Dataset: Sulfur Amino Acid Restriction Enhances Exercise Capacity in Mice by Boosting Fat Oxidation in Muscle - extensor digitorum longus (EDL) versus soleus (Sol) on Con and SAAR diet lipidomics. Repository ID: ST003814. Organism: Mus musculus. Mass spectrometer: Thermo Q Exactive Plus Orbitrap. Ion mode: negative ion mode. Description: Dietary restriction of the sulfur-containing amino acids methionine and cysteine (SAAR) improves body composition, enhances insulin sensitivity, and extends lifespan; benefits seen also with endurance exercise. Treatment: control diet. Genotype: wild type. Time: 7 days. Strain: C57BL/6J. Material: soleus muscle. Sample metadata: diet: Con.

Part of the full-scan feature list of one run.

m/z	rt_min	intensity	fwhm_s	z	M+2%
745.503	12.29	1.8e6	10	1	13
736.515	12.29	1.0e6	11	1	10
715.600	12.32	7.1e6	11	1	-
718.575	12.34	5.4e6	11	1	12
691.556	12.34	3.8e6	11	1	32
373.313	12.34	2.2e6	11	1	-
507.478	12.41	3.1e6	10	1	7
654.303	12.43	2.9e6	10	1	6
386.343	12.46	3.7e6	10	1	3
759.569	12.46	3.1e6	11	1	11
762.530	12.60	2.4e6	13	1	12
297.280	12.64	1.3e7	10	1	2
747.566	12.64	2.0e6	10	1	10
915.599	12.64	1.4e6	10	1	20
672.293	12.67	2.0e6	10	1	5
741.616	12.69	1.8e6	21	-	-
744.590	12.72	1.5e6	14	1	-
777.577	12.74	2.7e6	10	1	16
747.519	12.79	1.0e7	10	1	12
861.550	12.86	3.4e6	10	-	-
909.549	12.88	5.3e6	11	1	21
457.369	12.88	1.0e6	10	1	-
836.545	12.90	1.7e7	11	1	-
885.550	12.90	1.3e7	11	1	22
788.545	12.90	8.1e6	14	1	13
762.601	12.95	1.2e7	49	1	-
812.544	12.95	1.9e6	11	1	13
459.327	12.97	1.6e6	15	1	7
627.499	13.00	1.1e6	10	1	12
786.529	13.02	1.6e6	21	1	-
834.529	13.04	1.3e7	13	1	-
810.529	13.04	1.5e6	13	1	-
734.310	13.07	1.9e6	10	1	6
723.662	13.11	2.1e7	10	1	12
726.637	13.11	1.3e7	10	1	11
823.623	13.11	2.4e6	10	1	24
773.533	13.11	1.4e6	13	1	17
709.647	13.11	1.3e6	10	1	12
761.581	13.13	5.6e7	8	1	-
699.618	13.13	8.7e6	10	1	33
367.358	13.13	3.4e6	10	1	3
862.560	13.16	2.6e7	13	1	-
814.560	13.16	1.3e7	19	1	-
672.293	13.16	7.1e6	10	1	5
784.492	13.16	2.2e6	14	1	14
818.534	13.16	2.2e6	7	1	21
832.549	13.16	1.9e6	11	1	-
734.477	13.16	1.7e6	8	1	-
995.911	13.23	4.6e6	8	1	22
729.615	13.23	2.2e6	15	1	12
311.296	13.25	8.7e7	10	1	3
743.631	13.25	7.3e7	17	1	13
746.605	13.25	3.9e7	14	1	13
719.587	13.25	2.6e7	14	1	33
843.591	13.25	8.4e6	15	1	22
816.566	13.25	2.0e6	19	-	-
393.299	13.25	1.5e6	10	1	-
797.602	13.25	1.5e6	25	1	-
764.544	13.30	2.7e7	10	1	12
846.548	13.30	1.2e6	8	1	74
936.575	13.34	3.5e6	10	1	20
760.492	13.37	1.1e7	10	1	13
850.560	13.37	3.4e6	10	1	16
337.311	13.37	1.5e6	10	1	-
838.560	13.39	1.3e7	10	1	-
912.575	13.39	3.6e6	8	1	19
802.560	13.39	1.1e6	10	1	15
712.493	13.41	3.5e6	10	1	11
381.374	13.41	3.0e6	11	1	5
787.595	13.41	1.5e6	13	1	11
888.575	13.44	7.4e7	11	1	17
549.525	13.44	4.5e6	11	1	8
970.578	13.44	2.2e6	11	1	18
736.493	13.44	2.2e6	10	1	-
864.532	13.44	1.3e6	13	1	40
840.576	13.48	1.5e7	13	1	14
764.604	13.51	2.5e6	26	1	5
788.545	13.55	5.2e6	14	1	-
682.334	13.55	1.6e6	11	1	6
717.610	13.55	1.4e6	35	1	-
790.560	13.58	5.2e7	13	1	13
735.582	13.58	1.2e7	33	1	37
766.515	13.58	1.0e6	13	1	35
872.563	13.60	1.9e6	11	1	-
876.576	13.60	1.7e6	11	1	17
834.506	13.60	1.3e6	7	1	18
700.324	13.62	3.3e7	10	1	6
775.597	13.62	1.1e6	10	1	12
810.505	13.65	1.6e6	10	1	12
690.284	13.67	8.7e6	10	1	5
786.508	13.69	6.7e7	11	1	14
762.601	13.69	1.6e7	28	1	-
742.632	13.69	3.3e6	33	-	-
868.510	13.69	2.4e6	8	1	15
859.587	13.71	2.8e6	32	1	24
778.562	13.74	1.6e6	8	1	15
914.591	13.74	1.3e6	7	1	20
672.273	13.76	3.0e6	8	1	-
325.311	13.76	2.6e6	10	1	-
946.578	13.76	2.5e6	17	1	-
282.280	13.76	2.2e6	8	1	-
840.533	13.78	1.8e6	7	1	39
864.576	13.81	2.1e8	12	1	16
688.493	13.81	3.6e6	17	1	-
850.561	13.83	1.5e6	15	1	-
816.576	13.85	7.1e7	14	1	14
662.327	13.88	1.4e6	10	1	-
840.576	13.90	3.5e7	12	1	-
409.311	13.90	1.1e7	10	1	4
680.318	13.92	2.3e6	8	1	-
725.641	13.92	1.2e6	12	-	-
788.522	13.95	2.1e7	7	1	-
836.524	13.95	9.2e6	7	1	15
745.610	13.95	7.5e6	10	-	-
774.508	13.95	5.1e6	6	1	18
729.615	13.95	4.3e6	11	1	14
840.534	13.95	2.0e6	6	1	-
425.364	13.95	1.4e6	7	1	-
714.508	13.97	4.6e7	7	1	10
812.523	13.97	2.3e7	7	1	14
489.375	13.97	1.2e7	6	1	-
854.570	13.97	9.2e6	7	1	17
790.536	13.97	8.0e6	7	1	-
744.498	13.97	7.4e6	6	1	15
696.498	13.97	6.4e6	7	1	11
936.552	13.97	3.5e6	7	1	51
311.169	13.97	2.8e6	8	1	7
720.498	13.97	2.8e6	7	1	-
488.379	13.97	2.6e6	6	-	-
325.184	13.97	2.6e6	8	1	-
732.497	13.97	1.5e6	10	1	-
297.153	13.97	1.4e6	8	1	-
337.236	13.97	1.2e6	6	-	-
782.571	13.97	1.2e6	8	1	-
997.867	13.97	1.1e6	10	1	36
830.568	13.97	1.1e6	7	-	-
365.267	13.97	1.1e6	7	-	-
435.202	13.97	1.1e6	7	1	-
806.534	13.97	1.1e6	7	1	-
735.582	13.99	2.9e7	10	1	34
890.591	13.99	2.9e7	10	1	-
746.606	13.99	1.8e7	11	1	17
719.587	13.99	1.5e7	8	1	35
715.614	13.99	5.1e6	10	1	37
742.632	13.99	4.5e6	18	-	-
421.226	13.99	4.3e6	11	1	3
726.638	13.99	2.8e6	12	1	27
699.619	13.99	2.6e6	8	1	34
742.540	13.99	2.4e6	7	1	-
718.574	13.99	1.9e6	12	-	-
339.200	13.99	1.8e6	8	1	-
834.530	13.99	1.6e6	8	1	-
265.148	13.99	1.5e6	8	1	-
804.578	13.99	1.4e6	10	1	46
691.556	13.99	1.4e6	8	1	33
870.625	13.99	1.2e6	6	-	-
754.667	13.99	1.1e6	8	-	-
762.508	14.01	4.0e8	8	1	13
745.530	14.01	1.7e6	7	-	-
839.619	14.01	1.1e6	25	-	-
756.555	14.01	1.1e6	8	1	-
842.591	14.04	2.6e7	17	1	20
774.636	14.04	4.7e6	10	1	12
862.608	14.04	1.2e6	8	1	-
813.596	14.04	1.1e6	32	1	-
867.594	14.06	1.3e7	11	-	-
859.587	14.06	3.6e6	25	1	20
700.325	14.11	8.6e7	10	1	6
789.612	14.11	1.4e7	11	1	13
771.661	14.11	5.0e6	12	1	15
888.623	14.11	3.7e6	10	1	-
844.512	14.11	2.3e6	12	1	-
312.291	14.11	1.7e6	10	1	-
640.304	14.11	1.1e6	10	1	-
738.508	14.13	1.4e7	10	1	-
686.310	14.13	1.1e6	8	1	-
516.288	14.13	1.1e6	8	1	-
770.512	14.15	8.5e6	10	1	15
682.334	14.15	2.4e6	10	1	5
452.094	14.18	3.5e6	10	1	60
792.576	14.20	5.6e7	11	1	12
802.604	14.20	1.6e6	11	1	-
874.579	14.20	1.2e6	11	1	-
788.524	14.25	1.2e8	11	1	14
409.405	14.25	3.0e6	12	1	4
870.526	14.25	2.0e6	11	1	12
621.583	14.25	1.1e6	10	1	-
759.626	14.27	2.7e7	47	1	14
848.581	14.27	1.9e7	10	1	-
739.657	14.27	6.8e6	30	1	13
878.591	14.27	5.4e6	10	1	16
339.327	14.29	1.9e7	10	1	3
740.524	14.29	1.6e7	11	1	11
672.497	14.29	2.2e6	11	1	9
830.591	14.29	1.7e6	11	1	17
765.527	14.31	8.7e6	11	1	-
824.580	14.34	2.7e6	10	1	-
800.581	14.34	2.0e6	10	1	-
838.539	14.34	1.9e6	10	1	17
850.594	14.36	5.4e6	19	1	-
591.572	14.36	2.6e6	10	1	8
818.591	14.41	1.4e8	12	1	14
791.628	14.41	1.7e6	10	1	17
744.556	14.41	1.2e6	10	1	-
772.529	14.41	1.2e6	8	-	-
900.594	14.43	3.2e6	12	1	16
794.547	14.43	2.2e6	11	1	37
804.577	14.43	1.1e6	11	1	-
517.426	14.45	1.1e7	7	1	7
786.610	14.45	4.6e6	10	1	16
874.595	14.45	1.1e6	11	1	-
423.421	14.48	1.9e6	14	1	5
776.523	14.52	1.1e7	11	1	13
814.539	14.52	1.8e6	11	1	11
746.513	14.55	1.7e8	10	1	-
828.515	14.55	3.2e6	8	1	18
718.315	14.57	1.6e8	10	1	5
694.271	14.57	2.0e7	8	1	34
698.514	14.57	9.9e6	11	1	12
255.233	14.57	9.2e6	11	-	-
421.226	14.57	4.3e6	8	1	4
311.169	14.57	3.7e6	8	1	5
312.291	14.57	3.5e6	11	1	2
325.184	14.57	3.3e6	8	1	5
721.289	14.57	2.8e6	8	1	-
764.605	14.57	2.3e6	11	-	-
339.200	14.57	2.3e6	8	1	6
852.610	14.57	1.7e6	8	1	-
297.153	14.57	1.7e6	8	1	7
265.148	14.57	1.7e6	8	1	-
722.513	14.59	2.7e7	10	1	-
716.524	14.64	1.7e7	10	1	11
974.609	14.64	2.1e6	15	1	18
868.564	14.64	1.7e6	14	1	39
572.481	14.64	1.0e6	8	1	30
596.526	14.66	4.7e6	11	1	8
878.592	14.66	1.1e6	14	1	-
892.607	14.68	1.6e8	14	1	17
814.333	14.68	1.7e6	39	1	11
772.528	14.71	5.0e7	10	1	15
844.608	14.75	4.4e7	14	1	15
748.529	14.75	3.4e7	10	1	15
868.607	14.78	2.6e7	11	1	18
724.529	14.78	1.7e7	8	1	11
353.342	14.80	2.7e6	10	1	3
832.607	14.82	1.8e6	8	1	-
724.666	14.82	1.5e6	58	-	-
918.622	14.82	1.1e6	8	1	-
818.565	14.82	1.1e6	12	1	51
647.489	14.87	1.1e6	11	1	9
975.714	14.89	1.4e6	14	1	-
890.639	14.89	1.2e6	12	1	-
790.539	14.92	4.0e8	12	1	14
789.830	14.92	2.3e6	8	1	-
622.542	14.92	2.0e6	10	1	9
804.611	14.92	1.6e6	15	1	14
853.534	14.92	1.3e6	11	1	18
637.360	14.94	5.9e6	11	1	20
892.653	14.94	1.4e6	7	1	-
742.539	14.96	2.1e7	14	1	12
760.531	14.96	2.1e6	12	1	-
766.540	15.01	4.5e7	11	1	13
817.642	15.01	3.4e6	12	1	-
739.657	15.03	7.1e6	53	1	-
872.542	15.03	2.7e6	19	1	-
833.610	15.03	2.5e6	8	1	14
715.599	15.03	1.8e6	14	1	-
710.315	15.03	1.1e6	10	1	-
816.553	15.05	3.5e6	10	1	-
806.591	15.05	3.2e6	10	1	39
595.542	15.08	1.5e7	11	1	9
820.607	15.08	9.0e6	10	1	14
870.622	15.08	7.4e6	11	1	18
830.635	15.08	5.8e6	10	1	13
598.517	15.08	2.6e6	10	1	-
770.614	15.08	1.7e6	10	1	-
832.323	15.10	1.3e7	11	1	7
623.489	15.12	5.0e6	14	1	9
906.622	15.12	3.5e6	11	1	17
794.560	15.12	2.1e6	11	-	-
876.612	15.12	1.2e6	10	1	-
700.529	15.15	4.6e7	10	1	12
895.626	15.15	6.5e6	10	-	-
673.505	15.15	2.8e6	12	1	12
782.531	15.15	1.4e6	8	1	15
858.623	15.15	1.2e6	10	-	-
843.659	15.17	2.3e6	15	1	-
563.341	15.19	3.0e7	8	1	14
715.608	15.19	2.3e6	18	1	-
633.619	15.22	2.1e6	10	1	11
451.452	15.22	2.1e6	13	1	6
920.638	15.22	1.6e6	11	1	-
928.625	15.22	1.5e6	10	1	19
822.578	15.22	1.2e6	10	1	46
846.623	15.24	5.1e7	11	1	14
769.558	15.24	2.2e6	10	1	-
819.659	15.24	1.5e6	10	1	14
726.545	15.26	1.1e8	10	1	12
808.547	15.26	2.4e6	14	1	12
697.506	15.26	1.9e6	11	1	17
718.540	15.26	1.4e6	10	1	9
869.675	15.29	7.9e6	11	1	16
367.358	15.29	7.6e6	10	1	3
814.640	15.29	3.5e6	11	1	15
804.554	15.31	8.4e6	11	1	14
790.596	15.31	2.2e6	10	1	-
817.615	15.33	2.0e6	11	1	12
625.461	15.33	1.3e6	10	1	29
693.513	15.33	1.1e6	11	1	-
774.544	15.35	6.5e7	10	1	-
759.626	15.35	3.5e7	46	1	14
649.505	15.35	2.2e7	11	1	10
792.554	15.35	2.1e7	11	1	-
832.654	15.35	1.9e6	12	1	12
780.554	15.35	1.1e6	11	1	11
545.457	15.38	1.2e7	8	1	7
896.638	15.38	2.6e6	12	1	-
977.729	15.38	2.5e6	12	1	23
856.547	15.38	1.5e6	12	1	-
746.346	15.38	1.5e6	8	1	-
831.660	15.38	1.2e6	11	-	-
843.593	15.40	1.4e6	49	-	-
882.667	15.40	1.2e6	10	1	-
750.545	15.42	2.1e7	10	1	14
859.588	15.42	3.8e6	47	1	-
465.467	15.42	1.4e6	17	1	-
839.619	15.42	1.1e6	71	-	-
744.556	15.45	2.2e7	11	1	12
800.560	15.45	1.0e6	11	1	-
605.479	15.47	1.6e6	10	1	-
624.558	15.49	2.6e7	10	1	10
627.532	15.49	9.1e6	10	1	9
600.513	15.49	5.7e6	11	1	30
872.639	15.49	3.7e6	21	1	17
564.537	15.49	2.2e6	10	1	8
714.545	15.52	3.9e6	10	1	10
723.522	15.52	2.6e6	10	-	-
724.522	15.52	2.1e6	10	1	-
920.638	15.52	1.9e6	11	1	-
840.658	15.52	1.1e6	17	1	-
776.558	15.54	1.9e7	21	1	-
794.571	15.54	6.1e6	13	1	12
699.605	15.54	3.7e6	11	1	15
816.657	15.56	1.9e6	11	1	13
857.677	15.56	1.8e6	19	-	-
858.563	15.56	1.1e6	14	-	-
699.521	15.56	1.1e6	10	-	-
675.522	15.59	2.3e7	8	1	11
719.530	15.59	1.2e6	8	1	-
866.673	15.61	7.6e6	11	1	16
842.630	15.66	1.1e7	8	1	37
869.647	15.66	5.8e6	7	1	13
778.571	15.66	4.4e6	14	1	9
860.639	15.66	1.5e6	10	-	-
722.504	15.66	1.4e6	8	1	-
792.611	15.66	1.3e6	14	1	39
818.571	15.68	7.5e6	8	1	18
719.587	15.68	6.9e6	11	1	36
651.477	15.68	4.7e6	7	1	33
421.227	15.68	4.3e6	11	1	-
601.461	15.68	3.7e6	7	1	32
770.571	15.68	3.0e6	11	1	11
311.169	15.68	2.9e6	8	1	-
325.185	15.68	2.5e6	8	1	8
672.487	15.68	2.0e6	8	1	9
678.496	15.68	1.8e6	7	1	10
339.200	15.68	1.8e6	8	1	-
265.148	15.68	1.5e6	8	1	-
645.469	15.68	1.4e6	7	1	33
297.153	15.68	1.3e6	8	1	13
753.564	15.68	1.2e6	8	1	-
702.580	15.68	1.1e6	17	1	12
762.601	15.70	3.5e7	26	1	13
735.582	15.70	2.7e7	13	1	37
746.606	15.70	1.1e7	17	1	14
742.632	15.70	5.9e6	38	-	-
715.615	15.70	4.9e6	14	1	38
821.632	15.70	3.9e6	7	1	51
788.561	15.70	1.8e6	8	1	13
718.575	15.70	1.6e6	15	-	-
830.629	15.70	1.3e6	8	1	-
669.513	15.70	1.1e6	10	1	-
845.677	15.73	3.8e7	8	1	14
625.506	15.73	5.6e6	14	1	9
702.545	15.73	3.4e6	8	1	12
381.374	15.73	2.8e6	18	1	-
927.678	15.73	2.5e6	8	1	17
848.650	15.73	2.5e6	13	1	27
726.638	15.73	1.7e6	17	-	-
650.573	15.73	1.1e6	10	1	-
653.548	15.73	1.0e6	7	1	-
953.694	15.77	2.4e6	11	1	-
705.677	15.77	1.1e6	10	1	-
871.691	15.79	5.1e7	11	1	17
844.651	15.79	1.2e6	7	-	-
858.668	15.82	4.2e7	10	1	16
834.624	15.82	1.4e7	12	1	39
798.645	15.82	1.3e7	10	1	14
861.642	15.82	8.9e6	14	1	17
940.671	15.82	1.9e6	11	1	20
